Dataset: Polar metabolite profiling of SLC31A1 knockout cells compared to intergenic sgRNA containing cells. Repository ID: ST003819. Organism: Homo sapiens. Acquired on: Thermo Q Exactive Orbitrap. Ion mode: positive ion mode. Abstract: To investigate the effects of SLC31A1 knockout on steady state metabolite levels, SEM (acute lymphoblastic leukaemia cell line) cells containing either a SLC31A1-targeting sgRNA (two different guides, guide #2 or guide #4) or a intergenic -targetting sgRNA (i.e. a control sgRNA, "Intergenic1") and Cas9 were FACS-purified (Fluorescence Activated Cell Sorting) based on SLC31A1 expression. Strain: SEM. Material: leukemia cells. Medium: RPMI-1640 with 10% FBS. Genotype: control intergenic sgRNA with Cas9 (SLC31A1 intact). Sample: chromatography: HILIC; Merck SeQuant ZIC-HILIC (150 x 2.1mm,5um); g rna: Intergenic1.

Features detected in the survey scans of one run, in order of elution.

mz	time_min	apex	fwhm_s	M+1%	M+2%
473.221	2.25	2.2e5	10	-	-
73.076	2.27	9.1e5	5	-	-
140.082	2.27	7.9e5	12	-	-
98.071	2.27	7.8e5	10	-	-
365.008	2.27	7.1e5	17	-	-
112.087	2.27	7.0e5	5	-	-
135.092	2.27	6.2e5	6	-	-
367.005	2.27	4.8e5	19	-	-
227.988	2.27	3.6e5	8	-	-
102.066	2.27	3.2e5	9	-	-
334.183	2.27	2.7e5	13	-	-
97.076	2.27	2.5e5	16	-	-
206.066	2.27	2.2e5	6	-	-
441.181	2.27	2.2e5	7	-	-
166.086	2.27	2.2e5	58	-	-
398.047	2.27	2.2e5	20	-	-
137.082	2.29	5.8e5	5	-	-
123.067	2.29	3.4e5	15	-	-
179.093	2.29	3.0e5	12	-	-
142.050	2.31	3.1e5	12	-	-
195.040	2.33	2.3e5	12	-	-
177.112	2.33	2.1e5	15	-	-
221.092	2.35	1.0e6	16	15	-
125.107	2.35	2.3e5	37	-	-
240.050	2.35	2.2e5	14	-	-
204.087	2.37	5.1e5	16	-	-
133.086	2.37	2.9e5	14	-	-
322.049	2.37	2.1e5	19	-	-
141.066	2.39	1.8e6	10	8	-
301.118	2.39	3.8e5	17	-	-
194.085	2.41	5.7e5	62	-	-
241.071	2.41	3.0e5	20	-	-
152.082	2.41	2.6e5	22	-	-
308.069	2.41	2.4e5	21	-	-
154.050	2.43	2.0e6	15	9	-
168.079	2.43	8.1e5	12	-	-
190.098	2.43	4.6e5	12	-	-
167.092	2.43	2.4e5	16	-	-
136.063	2.45	1.7e6	12	9	-
199.071	2.45	1.0e6	14	-	-
169.133	2.45	5.8e5	15	-	-
124.076	2.45	4.6e5	15	-	-
226.107	2.45	2.1e5	85	-	-
150.055	2.46	8.2e5	13	-	-
198.053	2.46	6.0e5	10	-	-
127.087	2.46	5.7e5	13	-	-
271.055	2.46	3.7e5	10	-	-
193.078	2.46	2.6e5	10	-	-
399.170	2.46	2.5e5	43	-	-
222.053	2.48	9.4e5	10	-	-
120.068	2.48	7.0e5	12	-	-
136.039	2.48	6.7e5	20	-	-
197.081	2.48	2.3e5	10	-	-
255.134	2.50	4.1e5	17	-	-
239.066	2.50	2.9e5	17	-	-
339.118	2.50	2.2e5	25	-	-
271.081	2.50	2.1e5	54	-	-
182.081	2.52	1.7e6	15	11	-
86.060	2.52	8.0e5	50	-	-
148.060	2.52	5.9e5	9	20	-
201.076	2.52	3.5e5	16	-	-
138.091	2.54	8.5e5	13	-	-
148.087	2.54	7.5e5	12	-	-
250.051	2.54	3.8e5	59	-	-
193.097	2.54	2.4e5	35	-	-
157.072	2.54	2.3e5	18	-	-
127.039	2.56	7.0e5	13	-	-
287.139	2.56	2.5e5	18	-	-
245.138	2.56	2.2e5	27	-	-
227.055	2.58	2.5e5	17	-	-
239.055	2.58	2.2e5	21	-	-
241.082	2.60	8.8e5	20	-	-
183.113	2.60	4.7e5	18	-	-
241.104	2.60	2.2e5	22	-	-
151.087	2.62	1.9e6	23	10	-
127.050	2.62	7.6e5	10	-	-
107.060	2.62	6.2e5	12	-	-
116.016	2.62	2.4e5	15	-	-
251.102	2.64	2.2e6	17	13	-
269.113	2.64	1.1e6	23	15	-
110.060	2.64	9.7e5	12	-	-
208.016	2.64	9.3e5	16	12	35
245.065	2.64	3.9e5	16	-	-
233.092	2.64	3.5e5	50	-	-
192.065	2.64	2.8e5	52	-	-
229.071	2.64	2.6e5	22	-	-
182.045	2.66	1.4e6	17	8	-
207.076	2.66	7.1e5	28	-	-
170.045	2.66	5.9e5	14	-	-
279.097	2.66	4.8e5	22	-	-
397.155	2.66	3.2e5	22	-	-
89.060	2.66	3.0e5	12	-	-
168.123	2.68	5.6e5	10	-	-
437.046	2.70	5.5e5	20	23	-
194.081	2.70	4.6e5	25	-	-
222.076	2.70	3.2e5	62	-	-
367.078	2.70	2.5e5	27	-	-
229.155	2.70	2.2e5	47	-	-
214.071	2.71	1.8e6	17	-	-
294.054	2.71	1.7e6	16	14	-
568.991	2.71	3.5e5	24	-	-
163.050	2.71	2.5e5	14	-	-
272.113	2.71	2.3e5	68	-	-
153.066	2.73	1.9e6	14	-	-
206.139	2.73	1.3e6	12	-	-
185.129	2.73	3.2e5	12	-	-
257.149	2.73	2.4e5	98	-	-
171.076	2.75	1.8e6	22	9	-
234.077	2.75	1.6e6	63	-	-
366.075	2.75	1.5e6	25	-	-
169.050	2.75	1.1e6	16	-	-
242.066	2.75	8.9e5	30	-	-
218.066	2.75	5.6e5	12	-	-
130.086	2.75	5.0e5	17	-	-
131.082	2.75	4.6e5	12	-	-
313.175	2.75	4.2e5	91	-	-
249.087	2.75	3.4e5	25	-	-
236.055	2.75	2.5e5	46	-	-
142.086	2.77	3.4e5	68	-	-
250.092	2.77	2.2e5	18	-	-
298.097	2.79	6.3e5	18	-	-
240.048	2.79	4.2e5	10	-	-
223.108	2.79	3.5e5	31	-	-
282.097	2.79	3.2e5	63	-	-
211.060	2.79	2.3e5	58	-	-
133.076	2.81	9.3e5	15	-	-
193.061	2.81	3.9e5	18	-	-
161.071	2.81	2.5e5	26	-	-
192.113	2.81	2.2e5	18	-	-
96.044	2.83	2.0e6	9	-	-
235.071	2.83	3.3e5	24	-	-
304.102	2.83	2.5e5	38	-	-
157.049	2.85	1.9e6	13	8	-
431.036	2.85	1.8e6	24	25	-
218.048	2.85	1.0e6	13	-	-
139.039	2.85	9.6e5	13	-	-
124.063	2.85	9.1e5	16	-	-
232.081	2.85	8.8e5	13	-	-
172.116	2.85	8.0e5	67	-	-
194.118	2.85	4.9e5	96	-	-
211.071	2.85	4.6e5	20	-	-
120.044	2.85	2.8e5	17	-	-
235.108	2.85	2.6e5	45	-	-
324.084	2.85	2.6e5	40	-	-
345.162	2.85	2.3e5	37	-	-
137.076	2.85	2.1e5	14	-	-
259.055	2.87	3.5e5	12	-	-
181.078	2.87	2.8e5	12	-	-
244.081	2.89	9.1e5	21	-	-
154.097	2.89	5.9e5	15	-	-
125.035	2.89	3.8e5	13	-	-
143.045	2.89	3.6e5	10	-	-
352.059	2.89	3.3e5	38	-	-
395.139	2.89	2.8e5	14	-	-
177.066	2.91	1.7e6	17	-	-
210.076	2.91	1.2e6	22	-	-
155.029	2.91	9.8e5	6	-	-
208.154	2.91	7.7e5	14	-	-
268.960	2.91	7.1e5	60	-	-
158.118	2.91	6.7e5	10	-	-
154.086	2.91	4.8e5	70	-	-
229.082	2.91	4.2e5	21	-	-
303.134	2.91	3.5e5	20	-	-
250.071	2.91	2.9e5	22	-	-
254.113	2.91	2.5e5	77	-	-
140.071	2.93	2.1e6	10	10	-
240.086	2.93	1.1e6	25	18	-
227.066	2.93	8.8e5	15	-	-
196.108	2.93	5.0e5	36	-	-
204.050	2.93	4.6e5	15	-	-
175.050	2.93	3.8e5	16	-	-
313.136	2.93	3.8e5	21	-	-
235.119	2.93	3.8e5	13	-	-
243.037	2.93	3.4e5	14	-	-
160.097	2.93	2.7e5	36	-	-
261.121	2.93	2.4e5	63	-	-
217.107	2.93	2.3e5	21	-	-
234.206	2.93	2.2e5	15	-	-
108.068	2.95	1.4e6	11	-	-
144.982	2.95	1.3e6	3	-	-
134.081	2.95	8.7e5	14	-	-
135.055	2.95	4.9e5	30	-	-
161.044	2.95	3.8e5	13	-	-
761.990	2.95	2.7e5	23	-	-
338.080	2.95	2.6e5	15	-	-
116.071	2.95	2.4e5	47	-	-
284.934	2.95	2.3e5	50	-	-
84.044	2.96	6.5e5	10	-	-
163.067	2.96	5.9e5	10	-	-
168.077	2.96	5.4e5	14	-	-
243.050	2.96	5.2e5	13	-	-
234.037	2.96	4.9e5	13	-	-
139.050	2.96	4.7e5	24	-	-
100.076	2.96	4.6e5	30	-	-
178.071	2.96	4.4e5	11	-	-
383.217	2.96	3.5e5	96	-	-
254.102	2.96	3.3e5	51	-	-
297.161	2.96	2.9e5	6	-	-
295.092	2.96	2.8e5	25	-	-
269.077	2.96	2.7e5	18	-	-
309.108	2.96	2.5e5	52	-	-
79.021	2.96	2.3e5	8	-	-
232.118	2.96	2.3e5	42	-	-
122.060	2.96	2.2e5	22	-	-
409.015	2.96	2.2e5	14	-	-
251.016	2.96	2.2e5	11	-	-
171.084	2.96	2.2e5	23	-	-
233.059	2.98	2.1e6	10	-	-
349.110	2.98	1.7e6	18	20	-
272.076	2.98	8.5e5	17	-	-
119.060	2.98	7.5e5	15	-	-
184.097	2.98	5.2e5	20	-	-
138.068	2.98	3.8e5	11	-	-
276.107	2.98	3.1e5	48	-	-
180.077	2.98	2.6e5	17	-	-
155.087	3.00	1.7e6	10	12	49
155.073	3.00	1.4e6	14	-	-
129.075	3.00	1.1e6	10	-	-
155.134	3.00	9.9e5	11	-	-
124.039	3.00	6.9e5	23	-	-
224.092	3.00	6.1e5	20	-	-
155.094	3.00	4.6e5	9	-	-
273.108	3.00	3.2e5	24	-	-
213.123	3.00	3.2e5	44	-	-
163.086	3.00	2.9e5	25	-	-
371.092	3.00	2.8e5	13	-	-
222.087	3.00	2.5e5	21	-	-
324.004	3.00	2.4e5	5	-	-
160.087	3.00	2.1e5	11	-	-
230.102	3.02	1.0e6	29	-	-
237.087	3.02	9.7e5	47	-	-
212.102	3.02	8.9e5	30	-	-
155.071	3.02	5.9e5	16	-	-
197.044	3.02	5.8e5	16	-	-
178.050	3.02	4.6e5	32	-	-
192.069	3.02	4.0e5	11	-	-
259.081	3.02	3.5e5	23	-	-
439.984	3.02	2.4e5	6	-	-
98.060	3.02	2.2e5	28	-	-
455.178	3.02	2.1e5	17	-	-
300.127	3.02	2.1e5	10	-	-
281.113	3.04	2.0e6	15	18	-
208.060	3.04	7.1e5	21	-	-
358.113	3.04	4.9e5	16	-	-
321.106	3.04	3.7e5	14	-	-
172.097	3.04	3.3e5	40	-	-
361.015	3.04	3.0e5	15	-	-
326.086	3.04	2.3e5	22	-	-
299.075	3.04	2.2e5	39	-	-
255.097	3.06	1.8e6	18	14	-
343.005	3.06	8.5e5	16	-	-
166.050	3.06	7.4e5	38	-	-
141.102	3.06	6.2e5	9	-	-
181.097	3.06	5.1e5	37	-	-
220.081	3.06	4.9e5	15	-	-
214.107	3.06	2.6e5	29	-	-
284.112	3.06	2.2e5	52	-	-
90.055	3.08	2.0e6	13	-	-
140.071	3.08	2.0e6	13	-	-
112.039	3.08	1.5e6	9	-	-
299.123	3.08	1.4e6	17	-	-
103.955	3.08	1.2e6	15	-	-
267.097	3.08	1.1e6	40	-	-
165.066	3.08	8.1e5	38	-	-
254.065	3.08	6.4e5	30	-	-
227.055	3.08	5.9e5	12	-	-
194.886	3.08	4.3e5	10	-	-
145.979	3.08	3.1e5	17	-	-
167.093	3.08	3.0e5	13	-	-
411.779	3.08	2.9e5	9	-	-
157.069	3.08	2.7e5	26	-	-
249.037	3.08	2.3e5	13	-	-
237.911	3.10	1.8e6	12	-	-
187.108	3.10	1.7e6	12	-	-
322.847	3.10	1.7e6	10	-	-
326.843	3.10	9.2e5	10	-	-
199.071	3.10	8.9e5	24	-	-
140.082	3.10	6.3e5	15	-	-
413.778	3.10	5.8e5	8	-	-
382.997	3.10	4.8e5	14	-	-
192.888	3.10	4.6e5	12	-	-
415.776	3.10	4.0e5	7	-	-
396.085	3.10	3.4e5	17	-	-
151.039	3.10	2.4e5	34	-	-
136.076	3.10	2.4e5	16	-	-
148.039	3.10	2.3e5	7	-	-
102.055	3.12	9.7e5	29	-	-
244.014	3.12	7.0e5	9	-	-
355.063	3.12	6.6e5	14	20	-
194.045	3.12	5.8e5	31	-	-
105.954	3.12	5.7e5	15	-	-
181.049	3.12	5.6e5	13	-	-
259.045	3.12	4.9e5	14	-	-
97.040	3.12	4.5e5	12	-	-
248.134	3.12	3.8e5	16	-	-
246.012	3.12	3.7e5	7	-	-
164.071	3.12	3.4e5	22	-	-
240.097	3.12	3.3e5	17	-	-
235.081	3.12	3.2e5	15	-	-
179.104	3.12	2.8e5	9	-	-
260.076	3.12	2.4e5	20	-	-
121.966	3.12	2.3e5	16	-	-
97.076	3.14	1.2e6	13	-	-
344.097	3.14	9.2e5	15	-	-
225.087	3.14	7.1e5	21	-	-
270.097	3.14	6.4e5	30	-	-
246.097	3.14	6.3e5	24	-	-
164.082	3.14	5.6e5	12	-	-
170.092	3.14	3.8e5	15	-	-
162.055	3.14	2.8e5	14	-	-
152.082	3.14	2.7e5	34	-	-
306.118	3.14	2.3e5	35	-	-
239.175	3.14	2.3e5	21	-	-
270.315	3.16	1.3e6	47	-	-
246.170	3.16	5.9e5	16	-	-
136.087	3.16	4.6e5	21	-	-
529.234	3.16	2.5e5	25	-	-
142.123	3.16	2.2e5	16	-	-
180.065	3.18	2.0e6	37	10	-
200.055	3.18	1.8e6	14	-	-
188.092	3.18	8.7e5	24	-	-
252.086	3.18	5.7e5	25	-	-
297.107	3.18	5.5e5	23	-	-
202.107	3.18	5.5e5	16	-	-
271.092	3.18	4.3e5	22	-	-
194.092	3.18	4.1e5	20	-	-
171.993	3.18	3.5e5	8	-	-
250.093	3.18	2.3e5	16	-	-
314.087	3.19	6.5e5	17	-	-
138.079	3.19	4.9e5	12	-	-
260.925	3.19	3.2e5	6	-	-
313.103	3.19	2.9e5	18	-	-
173.044	3.19	2.7e5	18	-	-
280.081	3.19	2.5e5	52	-	-
216.086	3.21	6.9e5	32	-	-
189.076	3.21	3.8e5	14	-	-
148.097	3.21	3.4e5	17	-	-
261.060	3.21	2.8e5	25	-	-
327.118	3.21	2.5e5	49	-	-
223.071	3.21	2.5e5	39	-	-
216.019	3.21	2.2e5	8	-	-
206.092	3.21	2.2e5	14	-	-
176.092	3.23	1.1e6	15	-	-
170.117	3.23	4.9e5	20	-	-
210.040	3.23	2.8e5	15	-	-
238.118	3.23	2.4e5	39	-	-
224.055	3.25	8.1e5	17	-	-
108.044	3.25	6.3e5	12	-	-
184.108	3.25	4.7e5	15	-	-
114.068	3.25	2.9e5	12	-	-
693.991	3.25	2.8e5	17	-	-
80.049	3.25	2.3e5	51	-	-
236.103	3.25	2.2e5	26	-	-
177.077	3.25	2.2e5	15	-	-
242.066	3.27	9.0e5	17	-	-
128.071	3.27	8.4e5	16	-	-
154.050	3.27	7.9e5	22	-	-
255.170	3.27	3.1e5	23	-	-
312.107	3.27	2.5e5	46	-	-
256.129	3.27	2.4e5	23	-	-
457.200	3.27	2.1e5	55	-	-
158.081	3.29	1.7e6	21	-	-
152.071	3.29	1.2e6	15	-	-
157.170	3.29	6.6e5	45	-	-
248.113	3.29	6.5e5	16	-	-
286.092	3.29	5.0e5	25	-	-
199.060	3.29	4.1e5	22	-	-
142.620	3.29	4.1e5	28	-	-
155.034	3.29	3.2e5	18	-	-
155.106	3.29	2.9e5	48	-	-
500.875	3.29	2.7e5	24	-	-
271.319	3.29	2.6e5	48	-	-
161.071	3.29	2.4e5	12	-	-
316.102	3.29	2.2e5	28	-	-
498.879	3.31	1.0e6	20	-	-
211.108	3.31	4.7e5	25	-	-
184.084	3.31	3.4e5	12	-	-
271.128	3.31	3.4e5	28	-	-
417.195	3.31	2.5e5	28	-	-
142.050	3.33	1.0e6	13	-	-
215.055	3.33	4.5e5	17	-	-
172.060	3.33	4.1e5	45	-	-
253.118	3.33	3.8e5	24	-	-
206.102	3.33	3.7e5	17	-	-
154.044	3.33	3.5e5	95	-	-
247.081	3.33	3.2e5	21	-	-
262.092	3.33	2.8e5	29	-	-
259.092	3.33	2.7e5	29	-	-
479.183	3.33	2.6e5	14	-	-
167.034	3.35	4.9e5	13	-	-
241.155	3.35	4.2e5	51	-	-
154.097	3.35	3.8e5	17	-	-
284.076	3.35	2.6e5	44	-	-
469.995	3.35	2.4e5	15	-	-
185.045	3.37	6.0e5	15	-	-
166.097	3.37	5.9e5	46	-	-
198.087	3.37	4.9e5	28	-	-
126.066	3.37	3.2e5	22	-	-
120.068	3.39	1.8e6	5	-	-
204.123	3.39	6.0e5	17	-	-
